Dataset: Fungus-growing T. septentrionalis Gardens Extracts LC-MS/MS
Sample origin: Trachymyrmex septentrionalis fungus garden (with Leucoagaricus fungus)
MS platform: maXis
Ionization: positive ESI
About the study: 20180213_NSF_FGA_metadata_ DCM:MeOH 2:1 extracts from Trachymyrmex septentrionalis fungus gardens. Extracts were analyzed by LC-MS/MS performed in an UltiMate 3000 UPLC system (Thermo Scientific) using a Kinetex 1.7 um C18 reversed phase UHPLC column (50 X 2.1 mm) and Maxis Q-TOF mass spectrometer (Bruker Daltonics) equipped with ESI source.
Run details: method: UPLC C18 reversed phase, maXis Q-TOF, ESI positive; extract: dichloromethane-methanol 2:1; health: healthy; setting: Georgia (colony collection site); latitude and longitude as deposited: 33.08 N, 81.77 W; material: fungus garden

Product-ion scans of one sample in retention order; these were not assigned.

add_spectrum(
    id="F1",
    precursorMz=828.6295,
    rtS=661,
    ms2=[(828.6304, 100), (391.2864, 71), (392.3017, 19), (392.2812, 19), (349.2397, 18), (575.4250, 16), (716.4998, 15), (576.4312, 14), (315.0652, 12), (319.2451, 10), (480.3288, 10), (262.1568, 10), (826.5875, 10), (515.4895, 9), (622.9797, 9), (621.4173, 8), (611.4972, 8), (450.2914, 8)]
)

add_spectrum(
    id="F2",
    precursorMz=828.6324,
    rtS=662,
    ms2=[(828.6334, 100), (391.2830, 65), (575.4294, 32), (576.4360, 14), (207.1233, 10), (350.2393, 9), (598.8909, 9), (378.2986, 8), (170.9838, 8), (480.3136, 8), (194.1310, 7), (392.3077, 7), (324.9747, 7), (267.1366, 6), (573.4797, 6), (167.0948, 6), (222.1476, 6), (234.1825, 6)]
)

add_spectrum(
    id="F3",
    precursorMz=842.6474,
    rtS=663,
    ms2=[(842.6499, 100), (840.6425, 16), (730.5076, 9), (292.9294, 4), (731.5313, 4), (840.5745, 4), (733.4929, 3), (619.3914, 3), (521.3277, 3), (728.4948, 3), (841.1450, 3), (599.5782, 3), (732.5317, 3), (351.2083, 3), (840.9261, 3), (507.2631, 3), (706.0289, 3), (493.3148, 3)]
)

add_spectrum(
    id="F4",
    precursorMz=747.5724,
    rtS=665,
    ms2=[(745.5600, 100), (747.5697, 88), (633.4305, 29), (635.4442, 25), (521.3062, 9), (634.4515, 7), (636.4522, 7), (523.3109, 6), (198.0825, 6), (589.4424, 5), (522.3002, 5), (505.3284, 5), (712.3798, 4), (522.3539, 4), (257.0853, 4), (505.2986, 4), (744.5663, 4), (263.2502, 4)]
)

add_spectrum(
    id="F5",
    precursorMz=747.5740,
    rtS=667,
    ms2=[(747.5748, 100), (745.5568, 12), (635.4496, 11), (636.4501, 5), (633.4122, 2), (523.3269, 2), (635.3951, 2), (744.5305, 2), (226.9344, 1), (521.3029, 1), (634.4269, 1), (546.9997, 1), (745.4178, 1), (450.3580, 1), (523.2946, 1), (241.1742, 1), (691.6014, 1), (619.2214, 1)]
)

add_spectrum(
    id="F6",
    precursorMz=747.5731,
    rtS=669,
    ms2=[(745.5563, 100), (633.4311, 29), (521.3014, 20), (635.4435, 11), (744.5040, 10), (745.4796, 9), (522.3068, 8), (636.4626, 7), (634.4294, 6), (158.9602, 5), (744.5499, 5), (617.5085, 5), (745.4329, 5), (523.3201, 4), (744.8121, 4), (222.9593, 4), (248.1515, 4), (410.1834, 4)]
)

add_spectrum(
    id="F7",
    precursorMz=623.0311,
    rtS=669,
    ms2=[(623.0317, 100), (540.0047, 48), (558.0190, 26), (477.9848, 19), (393.9718, 15), (541.0093, 14), (475.9902, 9), (331.9514, 9), (351.9637, 8), (457.9951, 8), (395.9695, 8), (391.9742, 8), (371.9593, 8), (455.9883, 8), (292.9394, 7), (415.9751, 7), (621.4173, 7), (349.9398, 7)]
)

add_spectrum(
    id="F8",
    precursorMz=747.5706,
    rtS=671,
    ms2=[(747.5734, 100), (745.5546, 41), (633.4263, 21), (635.4496, 12), (521.3050, 10), (634.4323, 9), (636.4793, 3), (503.2946, 2), (523.3107, 2), (393.1929, 2), (726.5305, 2), (636.3848, 2), (280.0350, 2), (374.6684, 2), (131.0806, 2), (297.0497, 2), (635.3624, 2), (638.4685, 2)]
)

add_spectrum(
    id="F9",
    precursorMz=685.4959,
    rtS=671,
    ms2=[(617.5131, 100), (618.5103, 35), (620.5211, 11), (619.5154, 11), (327.2293, 9), (581.2004, 8), (683.4337, 7), (596.8885, 6), (412.1656, 6), (682.2791, 6), (683.6416, 6), (288.9176, 6), (669.2827, 5), (683.9597, 5), (661.3819, 5), (506.3409, 5), (682.2401, 5), (617.0129, 4)]
)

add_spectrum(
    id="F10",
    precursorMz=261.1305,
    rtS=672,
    ms2=[(261.1303, 100), (152.1080, 21), (210.8872, 15), (178.1059, 14), (156.9911, 13), (144.0772, 13), (213.8885, 12), (115.9759, 10)]
)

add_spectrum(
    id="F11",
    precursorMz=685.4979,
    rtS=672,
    ms2=[(617.5140, 100), (618.5159, 32), (619.5218, 12), (273.0504, 8), (685.5020, 8), (682.3495, 8), (523.1923, 8), (430.0366, 8), (639.9923, 7), (403.2848, 7), (615.4518, 6), (617.3109, 6), (301.2031, 6), (547.3001, 6), (361.2802, 5), (618.4429, 5), (549.1477, 5), (402.3297, 5)]
)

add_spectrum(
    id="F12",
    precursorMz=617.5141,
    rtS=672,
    ms2=[(617.5172, 100), (554.3694, 55), (331.9662, 42), (615.5899, 40), (316.9419, 39), (527.3464, 37), (551.9794, 35), (593.9854, 34), (598.9514, 34), (239.0197, 33), (231.1162, 33), (168.0065, 32), (297.1275, 32), (292.9150, 31), (484.9406, 31), (614.5579, 31), (479.2297, 30), (393.9594, 29)]
)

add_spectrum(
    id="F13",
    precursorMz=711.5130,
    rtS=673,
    ms2=[(643.5253, 100), (644.5375, 40), (645.5194, 11), (709.6158, 9), (327.2274, 7), (607.3307, 7), (352.2812, 7), (645.0192, 7), (440.2324, 6), (230.1644, 6), (676.5105, 6), (559.4651, 6), (495.2774, 6), (709.3364, 5), (613.4963, 5), (362.3498, 5), (496.2886, 5), (582.5078, 5)]
)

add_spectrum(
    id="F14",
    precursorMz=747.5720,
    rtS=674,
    ms2=[(745.5583, 100), (747.5743, 84), (633.4326, 21), (521.3051, 13), (635.4503, 11), (523.3172, 7), (634.4399, 7), (522.3339, 5), (744.5308, 5), (637.9390, 4), (123.0612, 4), (130.9857, 3), (636.4487, 3), (519.1850, 3), (737.4920, 3), (644.3995, 3), (478.3153, 3), (666.9928, 3)]
)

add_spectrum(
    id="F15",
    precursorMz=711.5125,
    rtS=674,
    ms2=[(643.5253, 100), (644.5289, 44), (645.5295, 11), (317.2054, 6), (341.1644, 4), (222.1210, 4), (643.6138, 3), (646.5402, 3), (643.7708, 3), (495.2338, 3), (495.2685, 3), (552.3416, 2), (385.3272, 2), (708.4371, 2), (585.0362, 2), (326.3048, 2), (645.0710, 2), (356.1797, 2)]
)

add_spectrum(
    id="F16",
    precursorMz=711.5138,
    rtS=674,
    ms2=[(643.5234, 100), (644.5298, 33), (645.5311, 11), (327.2271, 6), (132.9873, 4), (430.3098, 3), (646.5465, 3), (164.1410, 3), (529.3356, 3), (575.4551, 3), (709.4927, 3), (247.2006, 3), (608.3966, 3), (439.2074, 3), (459.1871, 2), (643.3474, 2), (684.4747, 2), (709.3765, 2)]
)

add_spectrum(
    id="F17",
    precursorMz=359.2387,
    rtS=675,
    ms2=[(359.2415, 100), (186.1254, 19), (250.9991, 16), (171.0233, 16), (241.0805, 16), (115.9655, 14), (283.2295, 13), (357.1521, 9), (357.2346, 9), (181.0435, 8)]
)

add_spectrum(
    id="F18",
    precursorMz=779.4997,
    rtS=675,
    ms2=[(184.0713, 100), (643.5281, 48), (644.5385, 26), (159.0018, 23), (357.1847, 18), (218.1177, 17), (286.1619, 15), (646.5273, 14), (643.4739, 14), (392.2770, 13), (184.0318, 13), (561.2415, 12), (777.5950, 12), (465.0107, 12), (714.4017, 12), (712.4055, 11), (532.1723, 10), (499.2790, 9)]
)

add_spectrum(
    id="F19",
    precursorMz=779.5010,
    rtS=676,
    ms2=[(184.0757, 100), (125.0017, 54), (643.5306, 53), (644.5264, 20), (710.9830, 13), (257.2109, 13), (367.1951, 13), (452.2898, 13), (644.4701, 12), (325.1297, 11), (608.2996, 11), (777.5161, 11), (347.1909, 11), (335.3293, 11), (337.2829, 11), (685.0559, 11), (777.6194, 10), (207.9957, 10)]
)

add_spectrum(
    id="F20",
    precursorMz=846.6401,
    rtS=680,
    ms2=[(846.6403, 100), (844.0394, 21), (843.5635, 16), (579.0516, 14), (423.2480, 13), (237.0955, 12), (520.3373, 12), (767.5497, 12), (478.3109, 11), (660.3749, 11), (789.6208, 11), (711.0075, 10), (515.2935, 10), (604.4404, 9), (734.5196, 9), (557.1417, 9), (797.4427, 9), (545.3745, 9)]
)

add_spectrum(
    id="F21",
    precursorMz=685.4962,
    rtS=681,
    ms2=[(617.5186, 100), (618.5215, 51), (617.4752, 19), (619.5154, 18), (545.3565, 15), (445.0023, 14), (313.2770, 13), (304.9581, 13), (137.0669, 12), (642.5759, 12), (682.2916, 11), (563.3504, 11), (400.0663, 11), (419.3253, 10), (339.3080, 10), (361.0303, 10), (682.5502, 9), (515.3279, 9)]
)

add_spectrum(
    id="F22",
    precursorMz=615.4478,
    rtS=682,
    ms2=[(615.4473, 100), (139.1138, 14), (612.3807, 14), (311.0017, 13), (533.9776, 12), (466.9072, 9), (505.0510, 9), (530.1741, 9), (551.9886, 9), (545.3713, 8), (531.9647, 7), (548.2839, 7), (297.1986, 5)]
)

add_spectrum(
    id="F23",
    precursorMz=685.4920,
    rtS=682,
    ms2=[(617.5180, 100), (618.4979, 21), (499.4156, 19), (322.9881, 18), (203.1129, 15), (124.0880, 15), (371.2760, 15), (384.0707, 15), (451.0482, 14), (197.9772, 14), (618.5676, 13), (617.4429, 12), (613.3683, 12), (433.8224, 11), (321.9986, 10), (546.9779, 10), (623.3200, 9), (646.2609, 8)]
)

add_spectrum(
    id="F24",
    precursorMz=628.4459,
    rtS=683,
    ms2=[(628.4520, 100), (356.9749, 15), (265.2011, 13), (548.4986, 13), (279.1493, 13), (585.3218, 11), (216.9883, 10), (391.1573, 10), (626.3948, 10), (535.8325, 9), (323.0509, 9), (355.0876, 9), (626.9424, 9), (625.2930, 7), (621.2086, 5)]
)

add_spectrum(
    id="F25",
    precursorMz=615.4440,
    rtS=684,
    ms2=[(615.4510, 100), (298.1445, 10), (558.0166, 10), (447.2305, 10), (612.5477, 10), (613.9105, 10), (510.9102, 9), (362.3428, 9), (375.0467, 9), (534.9640, 7), (613.5090, 7), (167.9902, 7), (454.0254, 5), (355.0847, 5), (386.3379, 5), (410.4973, 5), (401.1974, 5), (613.0614, 5)]
)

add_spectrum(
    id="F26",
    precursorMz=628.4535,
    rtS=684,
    ms2=[(628.4504, 100), (245.1616, 19), (608.5477, 12), (453.2093, 10), (370.3031, 10), (441.2060, 10), (559.5367, 8), (423.1239, 7), (458.3122, 7), (625.2311, 6)]
)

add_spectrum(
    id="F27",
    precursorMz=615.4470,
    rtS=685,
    ms2=[(615.4385, 100), (613.4316, 18), (594.4755, 14), (505.3494, 11), (347.0132, 10), (377.3189, 10), (363.3442, 9), (446.3703, 9), (613.0282, 9), (571.4829, 9), (597.1375, 9), (553.9260, 6)]
)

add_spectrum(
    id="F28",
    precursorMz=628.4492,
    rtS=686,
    ms2=[(628.4470, 100), (183.0249, 16), (626.3126, 14), (97.0621, 13), (522.9280, 11), (585.3533, 11), (314.2112, 10), (347.1841, 9), (564.5720, 8), (587.1297, 7), (480.9925, 7), (626.3831, 5)]
)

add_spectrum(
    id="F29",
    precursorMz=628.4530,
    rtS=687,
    ms2=[(628.4467, 100), (625.5526, 17), (418.2240, 12), (95.0869, 10), (185.1401, 10), (485.4609, 10), (353.0264, 9), (426.2415, 9), (625.4141, 9), (608.7396, 8), (626.2811, 7), (589.0183, 6)]
)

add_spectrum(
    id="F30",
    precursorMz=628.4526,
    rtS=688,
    ms2=[(628.4581, 100), (488.3185, 16), (355.0887, 14), (339.0731, 13), (626.4816, 12), (117.9627, 11), (121.9456, 11), (599.5172, 10), (561.3298, 10), (487.3328, 9), (607.0238, 9), (241.1073, 8), (606.4431, 7), (516.1423, 5), (626.0262, 4)]
)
